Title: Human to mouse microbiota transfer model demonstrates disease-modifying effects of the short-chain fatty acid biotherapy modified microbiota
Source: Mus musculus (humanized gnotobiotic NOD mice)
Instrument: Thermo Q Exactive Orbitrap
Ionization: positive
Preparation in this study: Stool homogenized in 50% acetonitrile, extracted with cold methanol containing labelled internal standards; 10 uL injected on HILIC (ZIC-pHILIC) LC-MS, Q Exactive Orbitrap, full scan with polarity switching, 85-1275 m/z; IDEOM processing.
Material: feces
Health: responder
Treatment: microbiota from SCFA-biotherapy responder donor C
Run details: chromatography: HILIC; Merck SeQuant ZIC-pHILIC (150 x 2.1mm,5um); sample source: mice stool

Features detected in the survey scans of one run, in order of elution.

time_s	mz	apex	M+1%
968	513.1227	1.1e6	-
968	289.1149	1.1e6	-
969	353.2072	1.1e6	-
969	417.1866	1.0e6	-
970	257.1503	1.9e6	-
971	261.1449	1.4e6	-
971	376.1838	9.8e5	-
972	407.2296	4.1e6	23
972	291.1544	1.4e6	-
972	361.1546	1.4e6	38
973	326.0497	4.3e6	-
974	329.1719	3.5e6	25
974	338.1845	1.4e6	-
974	98.0602	1.0e6	-
975	204.0985	4.6e6	-
976	372.1167	1.2e6	-
978	334.1614	3.4e6	-
978	304.1876	2.8e6	15
978	343.1597	1.1e6	-
979	246.1275	3.3e6	-
979	271.1409	3.2e6	31
979	192.1389	1.2e6	-
979	325.1610	1.2e6	-
980	285.1568	1.3e6	-
981	172.0722	1.4e6	-
982	197.0985	9.6e5	-
983	264.0719	2.0e6	11
984	267.1344	1.6e6	-
984	317.1467	9.5e5	-
985	168.0297	4.3e6	-
986	421.2448	1.2e6	-
986	152.0558	1.1e6	-
986	180.0872	4.6e6	-
986	172.9853	9.9e5	-
987	404.2147	2.0e6	-
988	262.1401	1.9e6	-
989	261.0489	1.7e6	-
991	258.1453	1.1e6	-
991	278.0876	1.0e6	-
992	329.0984	2.3e6	-
992	162.0765	2.0e6	-
993	377.1544	1.3e6	23
994	301.1167	1.4e6	-
995	253.1188	1.2e6	23
995	276.8322	1.0e6	-
995	359.2378	9.8e5	-
995	232.8423	9.8e5	-
999	302.1546	1.1e6	-
999	305.1467	1.1e6	-
1000	367.2060	1.2e6	23
1001	393.2139	2.7e6	26
1001	216.8684	9.7e5	-
1002	272.6587	9.6e5	-
1004	344.1817	1.0e6	-
1005	246.6291	1.0e6	-
1006	287.1011	1.2e6	22
1007	96.9279	1.6e6	-
1008	202.1319	3.8e6	19
1008	310.1766	1.8e6	-
1008	205.1191	1.2e6	-
1008	403.2556	1.1e6	35
1008	194.8776	1.3e6	-
1009	132.1022	2.5e6	-
1010	359.1677	4.4e6	-
1010	257.0903	3.9e6	12
1011	543.1335	4.3e6	23
1011	347.2293	2.2e6	19
1011	247.1047	1.5e6	-
1011	717.4681	1.5e6	-
1013	491.3004	2.4e6	-
1015	448.2047	3.6e6	23
1016	285.0963	1.4e6	-
1017	584.1597	3.2e6	27
1018	437.2402	1.9e6	-
1018	292.1707	1.5e6	-
1019	232.1410	3.6e6	-
1019	279.1377	1.1e6	-
1019	386.1775	9.3e5	-
1019	654.2459	1.7e6	-
1019	277.1038	1.0e6	-
1020	198.1607	1.7e6	-
1021	302.1715	1.9e6	-
1021	146.1655	1.1e6	-
1022	399.2246	4.9e6	21
1022	233.1507	1.0e6	-
1023	449.2400	2.0e6	30
1024	265.1302	3.7e6	13
1024	102.1279	9.9e5	-
1025	279.1556	1.5e6	-
1027	218.1254	1.0e6	-
1027	337.1728	9.7e5	-
1028	684.2561	4.1e6	33
1028	347.1678	1.6e6	22
1029	452.2251	2.2e6	-
1029	358.1208	9.5e5	-
1030	257.1502	1.6e6	18
1030	837.2273	1.1e6	-
1030	516.2047	9.9e5	33
1030	362.1688	9.4e5	-
1030	369.1788	9.3e5	-
1030	293.1714	2.3e6	-
1032	816.2986	2.7e6	33
1032	705.1853	2.2e6	-
1032	391.1829	1.2e6	-
1033	281.1864	1.5e6	-
1033	335.1572	1.1e6	22
1035	327.1228	1.2e6	-
1036	222.1089	1.9e6	-
1037	387.1622	1.6e6	19
1038	146.1543	1.8e6	-
1038	209.1396	1.2e6	-
1038	364.1010	1.1e6	23
1039	344.1567	2.0e6	-
1039	258.0977	1.6e6	-
1040	279.0271	9.4e5	-
1042	277.1761	1.4e6	-
1042	176.1034	1.2e6	-
1042	359.1679	1.5e6	23
1043	425.2146	1.3e6	-
1043	867.2379	1.0e6	42
1044	846.3090	3.5e6	35
1044	1140.4070	1.1e6	58
1045	255.1707	2.6e6	-
1045	358.1697	9.3e5	-
1046	422.1708	3.5e6	19
1046	978.3521	2.2e6	45
1046	726.2672	1.5e6	-
1047	347.1226	1.8e6	21
1047	299.1724	1.6e6	-
1049	330.0938	2.5e6	16
1051	400.2080	2.5e6	-
1051	1008.3627	2.3e6	41
1052	178.1078	1.0e6	-
1053	160.0972	1.9e6	-
1054	357.1657	3.6e6	-
1054	383.1237	2.3e6	17
1054	160.0761	9.8e5	-
1054	181.1340	9.6e5	-
1055	660.2461	3.1e6	62
1056	200.0560	9.9e5	-
1057	390.1996	1.4e6	-
1058	199.1142	9.5e5	-
1059	404.2150	2.0e6	-
1059	807.2922	1.3e6	92
1059	1170.4177	1.1e6	54
1059	430.2197	1.0e6	-
1060	741.2725	3.7e6	-
1060	291.1554	3.2e6	-
1061	243.0747	2.8e6	9
1061	267.1580	1.9e6	-
1063	227.1009	1.5e6	-
1063	235.1292	1.3e6	-
1065	675.2505	2.2e6	72
1066	741.7741	2.3e6	63
1066	335.1566	1.0e6	-
1067	276.1195	4.4e6	13
1068	359.1676	1.9e6	20
1068	391.1829	1.4e6	-
1069	138.1029	2.4e6	-
1069	822.2994	1.9e6	74
1069	243.0270	1.3e6	-
1070	756.2773	2.5e6	67
1071	228.6142	1.1e6	26
1072	307.1614	1.8e6	-
1072	262.1405	1.0e6	-
1073	237.1603	1.7e6	-
1074	456.2207	3.4e6	29
1074	248.0769	2.4e6	-
1074	416.2025	1.7e6	-
1075	249.1449	1.3e6	-
1075	295.2017	1.1e6	-
1076	837.3036	1.2e6	60
1076	903.3239	1.2e6	64
1076	233.1250	1.1e6	-
1077	148.1533	2.7e6	-
1077	481.2146	2.7e6	-
1077	148.1098	1.7e6	-
1078	743.8804	1.0e6	-
1081	351.1764	2.4e6	-
1081	290.1463	2.2e6	-
1081	188.1763	1.2e6	-
1082	148.1433	2.7e6	-
1082	348.1922	1.9e6	-
1082	147.1130	1.7e6	-
1083	148.1794	1.4e6	-
1083	264.0717	1.2e6	-
1084	307.1769	2.7e6	-
1084	149.1310	2.2e6	-
1085	254.1503	2.4e6	-
1086	323.1968	1.7e6	-
1088	294.1815	4.4e6	-
1088	116.0820	4.4e6	-
1088	148.1459	4.3e6	-
1088	324.6794	2.2e6	56
1089	148.1211	4.6e6	-
1089	224.1133	4.3e6	-
1089	148.1533	3.4e6	-
1089	220.1548	3.1e6	-
1089	148.1572	1.7e6	-
1089	191.1032	1.7e6	-
1089	149.0236	1.1e6	-
1090	148.1495	2.7e6	-
1092	376.1840	1.0e6	-
1094	310.0755	1.3e6	-
1094	361.1398	1.2e6	-
1094	383.1228	1.0e6	-
1094	128.9537	9.5e5	-
1096	104.0708	1.2e6	-
1097	346.1766	1.7e6	-
1099	290.1721	1.9e6	-
1100	97.9915	3.0e6	-
1100	425.2137	1.5e6	-
1100	362.1663	1.2e6	-
1104	359.1543	1.0e6	-
1108	188.1162	1.7e6	22
1109	267.1568	1.3e6	-
1110	334.1766	1.5e6	-
1113	238.1554	4.4e6	-
1116	280.2023	9.4e5	-
1117	330.1818	1.8e6	-
1120	375.2128	3.4e6	-
1122	211.1447	1.1e6	-
1126	118.0865	1.4e6	-
1128	316.1369	1.0e6	-
1129	241.1553	3.3e6	-
1129	106.0865	1.8e6	-
1129	276.1961	1.5e6	-
1134	143.1183	2.1e6	11
1135	293.1713	2.4e6	-
1135	320.1825	1.6e6	25
1136	171.1132	1.7e6	-
1138	355.2231	3.1e6	25
1138	126.0916	1.1e6	-
1139	133.0975	4.1e6	-
1140	116.0708	1.7e6	-
1143	193.1343	1.4e6	-
1144	281.1865	1.8e6	-
1144	137.1077	1.1e6	-
1144	144.9825	1.0e6	-
1145	182.1028	1.8e6	-
1145	318.1817	1.1e6	-
1145	251.1759	1.0e6	-
1145	309.1453	9.7e5	-
1149	183.1134	9.2e5	-
1159	157.1340	2.2e6	-
1160	270.1817	1.8e6	-
1161	234.0776	3.1e6	-
1161	228.1799	1.2e6	-
1162	452.2003	4.2e6	-
1165	346.1764	2.6e6	26
1165	205.1552	1.6e6	-
1165	453.2039	9.6e5	-
1166	178.1079	1.8e6	-
1168	319.1622	3.6e6	-
1168	270.6429	9.3e5	39
1169	253.1749	1.4e6	-
1170	296.1346	1.0e6	-
1174	233.1612	2.9e6	-
1174	161.1289	2.0e6	10
1176	296.1973	2.1e6	18
1176	167.1183	1.9e6	-
1177	316.1745	2.6e6	-
1177	209.1290	3.3e6	15
1179	409.1972	1.8e6	-
1180	398.2034	1.7e6	25
1180	345.1813	1.3e6	-
1180	359.1946	1.0e6	-
1181	273.1566	1.4e6	-
1181	304.0491	1.1e6	-
1184	265.1549	9.5e5	-
1185	280.1397	1.4e6	-
1188	267.1708	3.7e6	-
1188	274.1404	1.3e6	19
1188	423.2281	9.8e5	-
1190	288.1712	9.4e5	-
1191	128.1072	3.1e6	-
1191	148.0971	2.8e6	-
1192	131.1181	1.9e6	-
1192	326.2079	1.6e6	-
1192	223.1447	1.1e6	-
1193	364.1869	1.2e6	-
1194	260.1973	2.1e6	14
1194	254.1869	1.1e6	-
1194	237.1241	9.7e5	-
1195	271.1657	2.1e6	-
1195	428.2150	1.8e6	21
1195	128.9537	1.5e6	-
1195	231.1342	1.1e6	-
1196	136.0971	2.7e6	-
1196	401.2402	1.1e6	-
1197	145.1203	4.2e6	-
1198	228.1435	1.7e6	-
1199	393.2241	1.6e6	-
1200	255.1458	1.2e6	-
1202	290.1507	1.3e6	-
1202	407.2297	1.2e6	-
1202	308.1973	1.0e6	-
1203	248.1431	1.8e6	-
1203	207.1134	1.4e6	-
1204	147.1131	2.7e6	-
1204	370.2333	1.7e6	-
1204	405.2502	1.1e6	-
1204	350.1715	1.0e6	-
1204	284.1974	1.0e6	-
1206	435.2606	9.6e5	-
1207	206.1393	1.2e6	-
1208	138.1119	2.7e6	-
1208	338.2074	1.4e6	-
1210	361.1972	4.9e6	-
1210	179.0926	2.6e6	24
1210	348.1921	2.3e6	-
1210	256.1659	2.2e6	-
1210	266.1609	1.8e6	-
1210	358.1798	1.3e6	-
1210	260.1498	9.5e5	-
1211	449.2401	3.0e6	33
1211	315.1550	1.3e6	-
1211	381.2498	1.1e6	-
1214	215.6553	1.1e6	-
1214	303.1671	9.7e5	-
1215	537.2452	1.6e6	-
1215	465.2715	4.1e6	27
1215	362.2015	1.2e6	-
1216	380.1819	4.3e6	21
1216	393.1694	3.6e6	-
1216	374.2370	1.4e6	-
1216	306.1814	1.3e6	-
1216	301.1756	1.2e6	-
1217	286.1764	1.3e6	-
1217	233.1393	9.7e5	-
1218	227.1504	1.2e6	-
1219	264.1711	2.8e6	-
1219	151.5744	2.4e6	-
1219	137.1076	1.8e6	-
1219	357.2218	1.4e6	-
1219	351.2508	1.3e6	-
1220	292.1514	4.7e6	38
1220	398.1929	3.4e6	-
1220	336.1920	2.3e6	-
1220	228.1339	1.6e6	-
1220	354.2026	1.5e6	-
1220	299.1428	1.2e6	-
1220	387.2493	1.1e6	-
1221	151.6773	4.5e6	-
1221	197.1291	4.5e6	-
1221	309.1658	4.0e6	-
1221	391.2343	2.4e6	-
1222	310.1889	1.3e6	-
1222	421.2445	1.1e6	-
1223	280.1658	2.4e6	-
1223	429.2463	1.0e6	-
1224	199.1809	2.7e6	-
1224	295.1846	2.2e6	-
1224	276.1698	1.6e6	-
1224	475.3266	1.6e6	-
1224	365.2401	1.2e6	-
1225	236.1762	1.9e6	-
1225	162.9295	1.2e6	-
1226	338.2214	3.5e6	-
1226	136.6020	1.8e6	-
1226	149.1076	1.5e6	-
1226	340.2181	1.5e6	-
1226	155.1180	1.3e6	-
1226	373.1746	1.2e6	-
1226	285.1603	1.1e6	-
1226	326.1714	1.0e6	-
1227	341.2629	5.0e6	-
1227	245.1866	3.9e6	-
1227	128.6229	3.1e6	-
1227	200.1890	2.5e6	-
1227	445.2413	2.2e6	-
1227	322.1763	1.7e6	-
1227	114.1277	1.7e6	-
1227	143.6098	1.7e6	-
1228	199.1450	2.0e6	-
1228	364.2447	2.0e6	-
1228	228.1792	1.4e6	-
1228	129.1265	1.0e6	-
1230	224.1762	1.0e6	-
1230	163.1078	3.5e6	-
1230	152.1401	3.4e6	-
1230	254.1587	2.3e6	-
1230	276.7284	1.3e6	-
1231	305.1500	1.2e6	-
1231	409.1977	1.1e6	-
1232	151.6566	1.6e6	-
1232	242.1503	1.4e6	-
1232	351.2504	1.3e6	-
1234	97.9915	4.6e6	-
1234	312.1916	3.8e6	-
1234	179.1181	1.8e6	-
1234	217.1552	1.3e6	-
1234	576.2558	1.3e6	-
1235	437.2040	3.4e6	-
1235	451.2560	2.0e6	-
1235	366.2023	1.2e6	-
1235	274.1400	1.1e6	-
1235	355.1865	9.5e5	-
1236	383.2284	4.0e6	18
1236	153.1026	2.5e6	-
